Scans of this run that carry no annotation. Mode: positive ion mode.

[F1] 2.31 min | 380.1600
83.0892 (9)
95.0285 (8)
103.0441 (18)
126.0269 (7)
131.0362 (24)
212.1256 (11)
217.1292 (8)
230.0632 (21)
230.1445 (100)
248.0986 (21)
278.0401 (8)
299.1212 (11)
362.1854 (20)
380.1606 (9)

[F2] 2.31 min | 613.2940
118.0854 (100)
118.0947 (29)
119.0970 (9)
145.0610 (8)
214.1432 (6)
258.1716 (7)
286.0178 (7)
335.0853 (6)
339.1709 (9)
391.1043 (14)
424.2238 (20)
516.6916 (7)
544.1880 (17)
596.2637 (8)

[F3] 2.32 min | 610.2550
178.1314 (25)
214.1451 (100)
227.1381 (7)
229.0771 (14)
239.0161 (8)
328.1788 (11)
346.1865 (36)
346.1980 (21)
354.1431 (7)
420.0848 (8)
430.0605 (11)
544.3146 (13)
566.2001 (7)
567.2596 (8)

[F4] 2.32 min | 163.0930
82.0685 (3)
94.0530 (6)
94.0670 (8)
107.0778 (4)
109.0762 (6)
120.0628 (3)
120.0757 (4)
121.0754 (9)
121.0844 (13)
122.0828 (26)
131.0777 (3)
135.0933 (100)
136.0938 (4)
146.0651 (3)

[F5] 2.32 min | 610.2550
97.0294 (12)
133.0547 (11)
214.1417 (100)
214.1555 (27)
215.1426 (12)
287.0699 (21)
318.0840 (11)
346.1916 (49)
349.2185 (9)
379.1773 (16)
466.1215 (14)
478.2722 (10)
560.5876 (10)
567.0684 (11)

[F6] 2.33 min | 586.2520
145.0503 (1)
226.1418 (2)
226.1518 (2)
244.1544 (81)
245.1602 (6)
262.1694 (4)
406.2056 (2)
568.2609 (100)
569.2642 (21)

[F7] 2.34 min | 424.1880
141.0661 (19)
151.0478 (16)
218.0760 (20)
221.0656 (20)
226.1427 (12)
239.9756 (15)
244.1508 (100)
245.1635 (13)
278.0890 (15)
332.8292 (22)
347.1773 (15)
377.1466 (13)
407.2181 (19)
424.1861 (14)

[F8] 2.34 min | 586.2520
226.1398 (2)
226.1486 (2)
244.1553 (70)
245.1575 (4)
245.1713 (2)
262.1653 (4)
406.2115 (2)
568.2604 (100)
569.2628 (17)

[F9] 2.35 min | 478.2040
73.0273 (2)
96.0441 (1)
97.0322 (2)
115.0397 (6)
132.0660 (1)
166.1288 (1)
196.1387 (1)
214.1443 (100)
215.1470 (12)
346.1847 (7)
346.1993 (3)
347.1904 (2)

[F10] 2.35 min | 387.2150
84.0805 (25)
144.1021 (100)
151.0437 (14)
169.9677 (14)
178.1220 (17)
214.1469 (41)
232.1509 (13)
244.1633 (28)
246.1363 (56)
286.1658 (50)
286.1785 (22)
287.1684 (17)
370.2022 (21)
387.2107 (26)

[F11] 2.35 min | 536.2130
115.0363 (7)
145.0666 (9)
178.1183 (7)
213.0727 (7)
214.1436 (100)
215.1442 (11)
215.1542 (13)
346.1921 (32)
369.1778 (9)
400.9697 (10)
417.1753 (11)
459.1477 (7)
518.2397 (15)
536.2091 (14)

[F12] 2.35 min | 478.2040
115.0402 (3)
132.0697 (1)
179.1371 (1)
196.1284 (2)
196.1385 (3)
214.1438 (100)
215.1489 (8)
346.1892 (11)

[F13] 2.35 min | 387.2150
108.0873 (28)
144.1030 (97)
145.1078 (22)
170.1196 (18)
186.1179 (16)
190.1291 (18)
200.9753 (17)
208.1388 (26)
226.1533 (24)
232.1602 (23)
246.1366 (100)
268.1624 (21)
286.1697 (38)
370.2066 (21)

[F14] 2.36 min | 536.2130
129.0551 (7)
157.0543 (13)
173.0424 (6)
175.0590 (5)
178.1248 (7)
179.1246 (4)
183.0278 (4)
214.1451 (100)
239.9754 (11)
255.0566 (7)
346.1866 (5)
364.2074 (5)
390.1802 (8)
519.1767 (4)

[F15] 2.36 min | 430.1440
73.0373 (8)
132.0735 (9)
234.1133 (42)
234.1257 (18)
239.0856 (14)
252.1207 (11)
262.1010 (13)
262.1193 (33)
280.0885 (9)
280.1109 (37)
280.1227 (100)
281.0882 (10)
281.1302 (12)
366.1612 (9)

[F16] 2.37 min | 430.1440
99.0476 (6)
131.0592 (8)
133.0585 (7)
216.1346 (6)
224.1117 (6)
234.1128 (40)
252.1231 (10)
253.0586 (6)
255.9882 (6)
262.1046 (20)
262.1152 (8)
280.1196 (100)
281.1225 (10)
412.1729 (9)

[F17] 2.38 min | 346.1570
84.0923 (4)
114.0525 (10)
132.0663 (17)
155.9869 (6)
155.9960 (5)
184.1357 (7)
186.1178 (7)
196.1351 (17)
214.1442 (100)
215.1548 (6)
218.1256 (7)
225.9974 (5)
275.0432 (4)
329.1517 (5)

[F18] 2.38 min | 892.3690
97.0306 (2)
156.1136 (1)
214.1310 (2)
214.1512 (1)
215.1516 (3)
232.1561 (1)
364.2052 (1)
439.1994 (1)
702.0306 (2)
765.5707 (2)
874.3646 (12)
875.3458 (2)
875.3714 (3)
892.3677 (100)

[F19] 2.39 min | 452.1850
108.0854 (6)
162.0206 (5)
178.1207 (15)
184.0756 (7)
212.1340 (5)
226.1389 (17)
244.1553 (100)
248.1266 (6)
262.1621 (11)
262.1742 (16)
296.0716 (6)
360.1590 (7)
434.1995 (9)
434.2139 (13)

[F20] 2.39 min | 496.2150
73.0286 (2)
115.0411 (4)
132.0650 (2)
178.1225 (1)
214.1435 (100)
215.1466 (7)
232.1534 (19)
232.1644 (6)
233.1554 (2)
346.1890 (10)
347.1880 (1)
364.1994 (4)
478.2288 (84)
479.2326 (14)

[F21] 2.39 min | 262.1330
81.0674 (11)
96.0428 (23)
97.0305 (19)
98.0646 (25)
99.0460 (12)
112.1154 (33)
114.0599 (11)
124.1148 (24)
126.0493 (16)
137.1101 (15)
144.0673 (36)
187.1018 (12)
226.1431 (100)
244.1544 (58)

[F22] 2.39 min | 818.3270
214.1468 (2)
214.1603 (5)
232.1505 (4)
255.0486 (3)
324.1138 (2)
496.2424 (1)
536.2297 (3)
554.2431 (2)
669.2341 (2)
686.3102 (2)
800.3105 (27)
800.3436 (8)
802.6459 (2)
818.3358 (100)

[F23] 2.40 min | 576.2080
109.0231 (4)
214.1377 (8)
229.0983 (4)
346.1560 (9)
363.0898 (9)
365.0910 (7)
385.1717 (4)
428.1509 (6)
435.1115 (100)
436.1081 (7)
436.1362 (4)
446.9629 (5)
498.2063 (4)
558.2126 (16)

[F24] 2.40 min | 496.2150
73.0273 (2)
115.0384 (4)
178.1248 (1)
196.1347 (1)
214.1444 (100)
215.1492 (5)
232.1554 (25)
346.1830 (6)
346.2002 (4)
347.1954 (3)
364.1962 (3)
478.2285 (80)
479.2340 (13)
479.2547 (3)

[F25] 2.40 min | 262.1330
83.0845 (34)
85.0291 (33)
108.0515 (21)
112.1095 (21)
112.1192 (17)
127.0368 (29)
127.0431 (58)
144.0621 (27)
144.0702 (51)
162.0769 (18)
181.0648 (21)
203.1565 (25)
226.1462 (64)
244.1569 (100)

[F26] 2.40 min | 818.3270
111.0488 (2)
215.1504 (2)
232.1496 (2)
232.1611 (5)
451.1394 (2)
496.2387 (2)
628.2799 (2)
668.2791 (2)
687.0925 (2)
782.3062 (2)
800.3220 (32)
801.3249 (8)
801.3537 (3)
818.3265 (100)

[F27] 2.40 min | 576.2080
127.0460 (8)
193.0951 (6)
254.1156 (6)
363.0897 (7)
385.1239 (9)
403.1720 (5)
435.1173 (100)
436.1163 (12)
477.1212 (6)
477.1728 (7)
504.2248 (6)
518.2280 (6)
545.1066 (6)
558.2474 (12)

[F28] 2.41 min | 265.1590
69.0451 (47)
74.0679 (19)
84.0847 (13)
92.0519 (13)
94.0708 (15)
133.0628 (14)
146.0806 (16)
162.0940 (16)
167.1191 (100)
168.1301 (20)
183.0882 (20)
184.0811 (22)
219.0859 (14)
265.1620 (14)

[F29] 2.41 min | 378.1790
112.1118 (9)
115.0454 (10)
129.0539 (10)
137.1084 (9)
188.0745 (100)
189.0727 (11)
214.1444 (24)
216.0943 (12)
217.1266 (20)
228.1581 (13)
232.1557 (93)
268.1466 (10)
318.1805 (8)
378.1747 (9)

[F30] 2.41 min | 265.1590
69.0434 (21)
69.0486 (23)
110.0773 (10)
122.0611 (11)
127.0584 (12)
130.0733 (16)
133.0659 (11)
147.0416 (9)
166.0598 (16)
167.1198 (100)
184.0697 (13)
220.1317 (10)
230.0893 (11)
248.1159 (15)

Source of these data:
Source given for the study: cover crops
Preparation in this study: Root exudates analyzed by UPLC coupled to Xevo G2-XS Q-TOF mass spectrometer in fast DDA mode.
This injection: material: root exudate
Title: CoverCrop RootExudates LCMS/MS DDA
Tags: cover crops
Accession: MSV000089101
